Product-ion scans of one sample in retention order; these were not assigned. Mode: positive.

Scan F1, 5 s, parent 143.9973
m/z (Th)	RA
56.965	139
70.013	144
79.018	999
81.015	49
84.960	887
88.023	548
90.020	25
97.029	30
98.060	28
99.044	25
102.971	206
120.024	38
120.981	87
121.967	56
122.020	131
143.997	25

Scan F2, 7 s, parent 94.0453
m/z (Th)	RA
67.055	84
68.050	33
71.029	999
72.028	154
80.035	275
81.033	48

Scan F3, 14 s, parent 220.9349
m/z (Th)	RA
82.945	52
90.977	376
96.922	154
104.107	289
164.030	26
164.921	90
164.930	373
177.062	26
181.059	57
203.054	999
204.057	80

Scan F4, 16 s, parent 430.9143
m/z (Th)	RA
80.948	49
90.977	362
98.919	35
104.107	31
120.004	22
135.003	108
158.964	224
169.986	116
191.041	74
226.952	197
252.078	44
258.111	26
359.045	68
374.037	34
397.000	999

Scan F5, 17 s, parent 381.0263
m/z (Th)	RA
62.982	136
132.004	52
135.003	104
171.996	43
199.991	634
200.995	28
203.053	177
204.025	26
226.007	30
255.033	229
269.049	70
295.026	22
309.041	34
323.021	139
335.021	34
337.036	116
353.031	54
381.026	999

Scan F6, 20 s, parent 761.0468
m/z (Th)	RA
62.982	91
80.948	332
82.945	160
96.922	117
112.896	52
135.003	499
164.921	93
191.041	95
199.991	779
203.054	595
255.033	243
315.080	999
316.083	90
337.036	141
353.037	104
381.026	234
403.008	620
580.010	80

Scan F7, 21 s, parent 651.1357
m/z (Th)	RA
182.043	28
199.991	20
269.049	66
287.059	27
315.080	999
316.084	118
359.044	397
360.048	45

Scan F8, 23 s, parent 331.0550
m/z (Th)	RA
56.965	114
125.108	31
142.018	23
164.023	36
181.065	21
199.076	58
201.055	26
217.086	23
225.055	153
226.059	19
231.066	19
243.066	180
261.076	37
269.045	95
287.056	236
288.059	31
305.066	105
331.055	999

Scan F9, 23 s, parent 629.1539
m/z (Th)	RA
132.004	20
203.078	33
204.025	71
247.067	25
279.057	38
315.080	153
337.062	999
338.066	122

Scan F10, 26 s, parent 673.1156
m/z (Th)	RA
132.004	30
160.061	23
182.043	27
199.992	77
203.078	50
204.025	92
221.088	23
247.067	31
255.033	23
279.057	51
315.080	882
316.084	100
337.062	999
338.066	124
359.044	34
381.026	325
382.030	31
673.118	35

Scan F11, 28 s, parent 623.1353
m/z (Th)	RA
56.966	26
199.076	37
217.086	22
225.055	146
243.066	174
261.076	50
269.045	103
287.056	395
288.059	37
305.066	146
315.081	35
331.045	999
332.049	115
349.056	60

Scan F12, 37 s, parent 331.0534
m/z (Th)	RA
56.965	448
125.108	140
135.003	158
144.034	87
164.023	145
166.963	93
199.076	194
217.086	113
225.055	655
231.066	86
243.066	770
244.069	87
261.076	171
269.045	332
287.055	999
288.059	135
305.066	383
331.054	699

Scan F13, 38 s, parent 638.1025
m/z (Th)	RA
86.060	22
114.055	37
132.066	348
160.061	999
161.064	73
247.093	33
293.098	633
294.102	68
303.028	21
347.018	70

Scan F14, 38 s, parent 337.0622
m/z (Th)	RA
62.982	35
132.004	169
138.053	70
146.019	57
160.035	36
164.030	32
175.046	80
178.009	56
203.078	135
204.025	266
205.029	20
217.056	61
221.088	59
233.051	58
247.067	68
261.046	35
279.057	160
337.062	999

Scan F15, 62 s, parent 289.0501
m/z (Th)	RA
56.965	111
84.960	95
90.977	249
174.023	66
192.034	143
215.050	79
217.065	56
220.028	40
220.935	65
235.076	42
243.044	94
249.062	337
261.055	999
262.059	163
279.066	387
280.069	64
284.071	80
289.050	38

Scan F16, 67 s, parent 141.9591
m/z (Th)	RA
56.965	81
70.013	153
72.081	28
79.018	999
84.960	74
88.023	494
120.024	26

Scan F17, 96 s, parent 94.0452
m/z (Th)	RA
62.024	30
67.055	50
68.050	30
71.029	999
72.028	170
77.009	28
80.035	255

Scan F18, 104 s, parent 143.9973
m/z (Th)	RA
56.965	134
70.013	142
79.018	999
81.015	47
84.960	160
88.023	511
90.020	23
97.029	22
102.971	35
122.020	69

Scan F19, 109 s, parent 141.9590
m/z (Th)	RA
56.965	81
70.013	156
79.018	999
88.023	400

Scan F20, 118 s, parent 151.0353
m/z (Th)	RA
77.999	94
79.018	164
87.004	999
88.004	514
88.023	755
96.010	121
97.010	356
97.029	214
100.014	101
100.025	87
110.020	103
111.021	212
111.969	101
113.964	277
115.965	126
128.020	202
131.975	190
134.061	79

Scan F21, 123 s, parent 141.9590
m/z (Th)	RA
56.965	86
70.013	149
79.018	999
88.023	426
102.034	21

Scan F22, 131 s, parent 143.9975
m/z (Th)	RA
56.965	131
70.013	145
79.018	999
81.015	48
84.960	43
85.029	26
88.023	529
90.020	25
91.028	23
97.029	26
121.967	21
122.020	42

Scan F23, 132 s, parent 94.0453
m/z (Th)	RA
53.998	28
54.034	29
62.024	24
67.055	36
71.030	999
72.028	131
80.035	274
81.034	27

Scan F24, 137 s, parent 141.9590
m/z (Th)	RA
56.965	89
70.013	149
79.018	999
88.023	450
102.034	26

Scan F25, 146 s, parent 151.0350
m/z (Th)	RA
77.999	88
79.018	167
87.004	999
88.004	438
88.023	824
89.002	72
96.010	106
97.010	332
97.029	259
99.014	91
100.014	76
100.025	71
110.020	152
111.021	253
113.964	345
115.965	89
128.020	144
131.975	210

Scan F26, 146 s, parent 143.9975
m/z (Th)	RA
56.965	123
70.013	143
79.018	999
81.015	46
84.960	27
88.023	488
90.020	24
91.028	22
102.034	22
121.967	24
122.020	33

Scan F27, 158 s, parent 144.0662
m/z (Th)	RA
56.965	144
70.013	139
79.018	999
81.015	69
84.960	38
88.023	539
90.020	48
91.028	31
97.029	25
102.034	26
121.967	39
122.020	61

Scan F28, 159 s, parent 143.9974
m/z (Th)	RA
56.965	131
70.013	137
79.018	999
81.015	48
84.960	24
88.023	512
90.020	21
91.028	22
97.029	21
102.034	22
121.967	26
122.020	41

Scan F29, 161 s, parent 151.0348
m/z (Th)	RA
56.965	60
77.999	86
79.018	174
87.004	999
88.004	358
88.023	772
96.010	118
97.010	242
97.029	220
99.014	59
100.014	66
100.025	67
110.020	170
111.021	215
113.964	332
115.965	82
128.020	141
131.975	214

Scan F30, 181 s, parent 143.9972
m/z (Th)	RA
56.965	130
70.013	143
79.018	999
81.015	48
88.023	492
90.020	24
91.028	22
102.034	32
121.967	26
122.020	37

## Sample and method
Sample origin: Mus musculus
MS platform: Q Exactive
Preparation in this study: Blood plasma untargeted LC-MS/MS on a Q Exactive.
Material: blood plasma
Time: 10 weeks
Title: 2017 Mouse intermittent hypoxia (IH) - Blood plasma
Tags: intermittent hypoxia, Blood plasma
